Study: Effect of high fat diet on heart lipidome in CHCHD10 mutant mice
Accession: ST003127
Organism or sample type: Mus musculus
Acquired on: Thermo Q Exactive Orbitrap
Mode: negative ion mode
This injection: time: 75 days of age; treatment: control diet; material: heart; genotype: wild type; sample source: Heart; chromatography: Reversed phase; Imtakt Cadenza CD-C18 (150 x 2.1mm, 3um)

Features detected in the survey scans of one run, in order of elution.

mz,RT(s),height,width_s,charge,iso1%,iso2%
1598.983,371,1.2e5,5,-,-,-
728.277,371,1.1e5,7,-,-,-
820.517,371,9.8e4,8,1,67,-
437.267,371,9.8e4,7,-,-,-
584.358,371,9.4e4,7,-,-,-
540.002,371,9.3e4,9,-,-,-
540.655,371,8.6e4,7,-,-,-
488.359,371,8.4e4,14,-,-,-
628.347,371,8.3e4,6,-,-,-
584.321,371,8.1e4,5,-,-,-
255.232,371,7.5e4,6,-,-,-
523.305,371,6.0e4,3,-,-,-
1233.606,371,5.8e4,6,-,-,-
540.297,372,3.3e5,9,1,25,-
660.290,372,2.6e5,10,1,45,-
598.289,372,2.4e5,9,1,31,38
738.277,372,1.9e5,9,1,35,-
692.280,372,1.8e5,9,-,-,-
744.293,372,1.8e5,10,1,31,-
688.261,372,1.8e5,10,1,37,55
1239.625,372,9.1e4,6,1,62,-
727.264,372,8.3e4,9,-,-,-
1187.612,372,8.2e4,7,-,-,-
1161.608,372,7.1e4,6,-,-,-
760.268,372,6.4e4,12,-,-,-
619.340,372,5.7e4,8,-,-,-
481.257,372,4.7e4,7,-,-,-
693.297,373,1.2e5,12,-,-,-
666.277,373,8.9e4,10,-,-,-
806.264,373,8.5e4,6,-,-,-
580.339,373,5.8e4,3,-,-,-
761.282,373,5.5e4,12,-,-,-
694.994,374,1.3e5,43,-,-,-
354.190,374,1.0e5,7,-,-,-
236.105,374,7.1e4,39,-,-,-
456.311,374,4.5e4,6,-,-,-
1136.710,375,3.3e5,6,1,55,-
1085.713,375,1.9e5,6,1,41,-
337.200,375,1.4e5,7,-,-,-
718.316,375,8.9e4,6,-,-,-
1204.697,375,8.6e4,7,-,-,-
726.354,375,7.6e4,10,-,-,-
1058.696,375,6.6e4,3,-,-,-
1153.697,375,6.3e4,7,-,-,-
645.334,375,6.2e4,7,-,-,-
393.172,375,4.4e4,8,-,-,-
625.362,376,4.6e5,8,1,28,-
657.352,376,2.6e5,8,-,-,-
639.345,376,1.9e5,7,1,33,-
325.275,376,1.4e5,12,1,16,-
640.372,376,1.3e5,8,-,-,-
693.348,376,1.2e5,9,-,-,-
725.340,376,1.1e5,9,-,-,-
721.321,376,1.0e5,7,1,59,-
512.363,376,8.7e4,6,-,-,-
699.337,376,5.9e4,10,-,-,-
617.416,376,5.5e4,5,-,-,-
690.005,376,5.1e4,28,-,-,-
593.303,377,5.4e5,10,1,33,-
563.362,377,5.3e5,8,1,27,27
709.366,377,4.7e5,8,1,29,-
484.331,377,2.9e5,8,-,-,-
1169.770,377,2.4e5,7,1,60,-
463.283,377,2.2e5,7,1,23,-
703.350,377,1.9e5,8,1,37,-
1013.731,377,1.7e5,7,1,48,-
1118.773,377,1.1e5,6,1,64,-
771.338,377,1.0e5,7,-,-,-
554.329,377,8.3e4,6,-,-,-
1100.777,377,8.2e4,5,-,-,-
1186.756,377,7.3e4,6,-,-,-
1237.757,377,7.0e4,7,-,-,-
1081.716,377,6.4e4,6,-,-,-
288.292,377,6.4e4,6,-,-,-
571.378,377,6.3e4,8,-,-,-
589.375,377,6.2e4,7,-,-,-
1152.690,377,5.4e4,6,-,-,-
1179.714,377,5.2e4,6,-,-,-
661.406,377,5.2e4,7,-,-,-
687.371,377,5.1e4,8,-,-,-
379.269,377,4.5e4,17,-,-,-
583.336,379,5.6e5,9,1,28,8
1094.739,379,5.0e5,7,1,59,17
506.325,379,4.8e5,8,1,34,-
592.362,379,3.1e5,8,1,37,-
556.319,379,2.7e5,8,-,-,-
658.369,379,2.5e5,8,1,27,-
1162.727,379,2.0e5,7,1,49,26
1087.695,379,1.6e5,7,1,56,-
1006.686,379,1.6e5,7,1,39,-
631.350,379,1.5e5,9,1,39,40
777.352,379,1.1e5,9,1,31,-
1111.728,379,1.1e5,6,1,44,-
497.289,379,1.1e5,7,-,-,-
548.302,379,1.1e5,9,-,-,-
650.307,379,1.1e5,11,-,-,-
686.305,379,9.0e4,9,-,-,-
719.317,379,8.7e4,9,-,-,-
231.087,379,6.2e4,6,-,-,-
1084.709,379,5.3e4,7,-,-,-
761.337,379,5.3e4,10,-,-,-
710.340,379,5.1e4,9,-,-,-
764.292,379,5.1e4,9,-,-,-
793.328,379,4.9e4,8,-,-,-
712.277,379,4.7e4,5,-,-,-
702.321,380,2.5e5,9,1,23,-
618.318,380,2.2e5,9,-,-,-
696.304,380,1.2e5,7,1,33,-
651.325,380,1.1e5,9,1,25,-
1155.683,380,8.9e4,6,1,46,-
558.314,380,8.2e4,5,-,-,-
1230.714,380,6.1e4,6,1,96,-
770.308,380,5.1e4,8,-,-,-
694.353,380,4.4e4,8,-,-,-
980.671,381,3.0e5,7,1,54,16
947.612,381,7.6e4,7,1,72,-
519.266,381,6.7e4,8,-,-,-
624.307,381,6.1e4,6,-,-,-
973.627,382,2.5e5,6,1,53,14
665.361,382,2.5e5,12,1,38,-
1048.657,382,8.9e4,6,1,48,-
1041.615,382,6.3e4,5,-,-,-
537.257,383,3.1e5,7,1,26,-
588.254,383,2.1e5,7,1,29,-
550.256,383,1.5e5,7,1,26,-
905.565,383,1.1e5,6,1,50,-
582.237,383,1.0e5,7,1,26,-
510.237,383,7.4e4,8,-,-,-
536.239,383,6.6e4,7,-,-,-
927.546,383,5.8e4,7,-,-,-
650.224,383,5.2e4,7,-,-,-
604.228,383,4.6e4,6,-,-,-
572.238,384,9.7e4,8,1,21,-
687.307,384,9.4e4,9,1,40,-
656.241,384,6.9e4,7,1,51,-
605.245,384,5.9e4,6,-,-,-
380.206,386,4.5e4,6,-,-,-
319.228,387,7.7e4,9,-,-,-
938.624,388,1.9e5,6,1,49,-
638.305,388,1.5e5,12,1,24,-
960.606,388,1.1e5,6,1,53,-
393.241,388,1.1e5,9,1,20,16
706.291,388,7.9e4,7,-,-,-
632.286,388,5.5e4,9,-,-,-
690.274,388,5.0e4,8,-,-,-
757.288,388,4.9e4,13,-,-,-
655.251,388,4.6e4,5,-,-,-
689.300,389,1.9e5,9,1,32,-
1061.652,389,1.8e5,7,1,60,-
1006.687,389,1.6e5,8,1,40,-
489.277,389,1.4e5,7,1,39,-
1013.730,389,1.1e5,8,1,82,-
586.290,389,1.0e5,11,1,22,-
574.316,389,8.3e4,6,-,-,-
584.358,389,7.9e4,7,1,44,-
1129.643,389,7.4e4,6,-,-,-
673.284,389,7.3e4,11,-,-,-
531.347,389,6.3e4,7,-,-,-
705.274,389,6.3e4,8,-,-,-
1105.664,389,6.0e4,6,-,-,-
698.249,389,5.1e4,8,-,-,-
1113.622,389,4.9e4,9,-,-,-
672.423,389,4.7e4,7,-,-,-
653.252,389,4.6e4,6,-,-,-
583.315,390,4.7e5,8,1,24,-
447.092,390,3.2e5,7,1,22,-
615.296,390,3.0e5,9,1,36,5
605.297,390,2.8e5,9,1,25,-
401.086,390,2.5e5,7,1,23,-
543.297,390,2.4e5,9,1,35,29
569.297,390,2.1e5,11,-,-,-
970.677,390,2.1e5,6,-,-,-
552.319,390,1.9e5,8,-,-,-
658.502,390,1.7e5,7,1,50,-
637.287,390,1.5e5,9,-,-,-
1078.640,390,1.3e5,6,1,40,-
626.266,390,1.3e5,8,1,47,-
585.263,390,1.2e5,8,1,41,44
630.262,390,1.2e5,8,-,-,-
992.659,390,1.1e5,6,-,-,-
1009.639,390,1.0e5,6,-,-,-
633.268,390,9.3e4,9,1,33,40
1091.641,390,9.3e4,7,1,81,-
1480.009,390,8.7e4,5,1,77,-
288.292,390,8.6e4,7,1,18,-
329.047,390,8.5e4,8,-,-,-
345.243,390,7.6e4,6,-,-,-
611.284,390,7.1e4,12,-,-,-
650.950,390,7.1e4,25,-,-,-
549.308,390,6.5e4,6,-,-,-
641.511,390,6.0e4,6,-,-,-
485.619,390,5.8e4,8,-,-,-
548.334,390,5.7e4,8,-,-,-
1077.628,390,5.6e4,5,-,-,-
1123.617,390,5.2e4,6,-,-,-
362.875,390,4.8e4,5,-,-,-
281.249,390,4.7e4,18,-,-,-
1458.027,390,4.6e4,5,-,-,-
986.621,392,4.0e5,7,1,53,18
592.362,392,2.5e5,9,-,-,-
